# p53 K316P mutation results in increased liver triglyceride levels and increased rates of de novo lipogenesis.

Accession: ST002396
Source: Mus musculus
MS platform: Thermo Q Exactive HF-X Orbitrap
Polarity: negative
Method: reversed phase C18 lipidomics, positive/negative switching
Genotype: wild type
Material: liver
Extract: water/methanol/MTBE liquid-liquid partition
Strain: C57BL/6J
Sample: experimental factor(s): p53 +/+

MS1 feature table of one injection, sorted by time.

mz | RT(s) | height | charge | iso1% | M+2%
268.9854 | 905 | 1.1e5 | - | - | -
449.0230 | 905 | 1.1e5 | - | - | -
420.9921 | 905 | 1.1e5 | - | - | -
1799.1143 | 906 | 1.0e6 | 1 | 95 | 50
447.0077 | 906 | 1.5e5 | - | - | -
492.9915 | 906 | 1.3e5 | - | - | -
509.0242 | 906 | 1.3e5 | - | - | -
442.9950 | 906 | 1.2e5 | - | - | -
466.9951 | 906 | 1.2e5 | - | - | -
601.0308 | 906 | 1.0e5 | - | - | -
477.0169 | 906 | 1.0e5 | - | - | -
479.0139 | 906 | 9.4e4 | - | - | -
547.0008 | 906 | 8.5e4 | - | - | -
932.8677 | 908 | 3.6e5 | 1 | 61 | -
471.0076 | 908 | 1.4e5 | - | - | -
523.0019 | 908 | 1.3e5 | - | - | -
529.0110 | 908 | 1.2e5 | - | - | -
282.9817 | 908 | 1.1e5 | - | - | -
232.9842 | 908 | 1.1e5 | - | - | -
372.9905 | 908 | 1.0e5 | - | - | -
403.0016 | 908 | 8.4e4 | - | - | -
888.5989 | 909 | 3.1e5 | - | - | -
1343.1862 | 909 | 2.9e5 | - | - | -
765.5273 | 909 | 1.4e5 | - | - | -
708.6527 | 909 | 9.6e4 | - | - | -
330.9821 | 909 | 9.0e4 | - | - | -
290.9869 | 909 | 7.8e4 | - | - | -
1113.0176 | 910 | 4.5e5 | 1 | 84 | -
633.6567 | 910 | 2.2e5 | - | - | -
569.0242 | 910 | 1.3e5 | - | - | -
499.0206 | 910 | 1.2e5 | - | - | -
740.5222 | 910 | 1.1e5 | - | - | -
255.2332 | 910 | 8.3e4 | - | - | -
426.9831 | 910 | 8.1e4 | - | - | -
312.9919 | 910 | 7.2e4 | - | - | -
1345.2040 | 912 | 2.9e5 | 1 | 49 | -
1185.8322 | 912 | 1.3e5 | - | - | -
317.0031 | 912 | 8.7e4 | - | - | -
960.8988 | 913 | 8.3e5 | 1 | 73 | -
1479.0118 | 913 | 1.4e5 | - | - | -
669.0524 | 913 | 1.3e5 | - | - | -
531.0267 | 913 | 9.1e4 | - | - | -
262.9945 | 913 | 8.1e4 | - | - | -
299.2595 | 913 | 7.9e4 | - | - | -
619.6413 | 914 | 2.0e5 | - | - | -
714.5096 | 914 | 1.5e5 | - | - | -
379.0006 | 914 | 1.2e5 | - | - | -
435.0073 | 914 | 1.1e5 | - | - | -
1421.9513 | 914 | 1.1e5 | - | - | -
383.0138 | 914 | 1.0e5 | - | - | -
1423.9608 | 914 | 1.0e5 | - | - | -
481.0301 | 914 | 9.4e4 | - | - | -
475.0200 | 914 | 8.0e4 | - | - | -
378.1567 | 914 | 7.4e4 | - | - | -
862.6233 | 916 | 4.2e5 | 1 | 37 | -
831.5975 | 916 | 3.0e5 | - | - | -
1856.6921 | 916 | 1.9e5 | - | - | -
1216.8302 | 916 | 1.6e5 | - | - | -
515.0334 | 916 | 1.5e5 | - | - | -
280.9847 | 916 | 1.2e5 | - | - | -
699.4981 | 916 | 1.1e5 | - | - | -
507.0081 | 916 | 8.8e4 | - | - | -
419.0129 | 916 | 8.7e4 | - | - | -
425.0244 | 916 | 8.2e4 | - | - | -
367.0190 | 916 | 7.6e4 | - | - | -
660.9896 | 917 | 1.2e5 | - | - | -
411.0066 | 917 | 1.2e5 | - | - | -
294.9821 | 917 | 1.1e5 | - | - | -
500.9980 | 917 | 1.0e5 | - | - | -
718.7546 | 917 | 1.0e5 | - | - | -
377.0044 | 917 | 1.0e5 | - | - | -
812.5400 | 917 | 9.9e4 | - | - | -
416.9971 | 917 | 9.5e4 | - | - | -
443.0135 | 917 | 9.0e4 | - | - | -
460.9857 | 917 | 7.7e4 | - | - | -
1595.2546 | 919 | 2.8e5 | 1 | 142 | 80
280.9399 | 919 | 2.4e5 | - | - | -
746.7862 | 919 | 1.4e5 | - | - | -
1566.9631 | 919 | 1.3e5 | - | - | -
437.0040 | 919 | 1.2e5 | - | - | -
493.0298 | 919 | 1.1e5 | - | - | -
563.0337 | 919 | 1.0e5 | - | - | -
392.9978 | 919 | 1.0e5 | - | - | -
247.0000 | 919 | 1.0e5 | - | - | -
356.9975 | 920 | 1.2e5 | - | - | -
1857.6943 | 921 | 1.7e5 | 1 | 89 | -
449.0043 | 921 | 1.4e5 | - | - | -
861.6053 | 921 | 1.1e5 | - | - | -
334.9942 | 921 | 8.9e4 | - | - | -
427.0196 | 921 | 7.4e4 | - | - | -
1455.2074 | 923 | 3.5e5 | 1 | 123 | 60
370.9946 | 923 | 1.2e5 | - | - | -
346.9941 | 923 | 1.0e5 | - | - | -
428.9977 | 923 | 1.0e5 | - | - | -
397.0105 | 923 | 9.7e4 | - | - | -
739.5129 | 923 | 9.7e4 | - | - | -
562.9955 | 923 | 7.5e4 | - | - | -
278.9869 | 924 | 1.3e5 | - | - | -
517.0111 | 924 | 1.2e5 | - | - | -
368.9793 | 924 | 1.1e5 | - | - | -
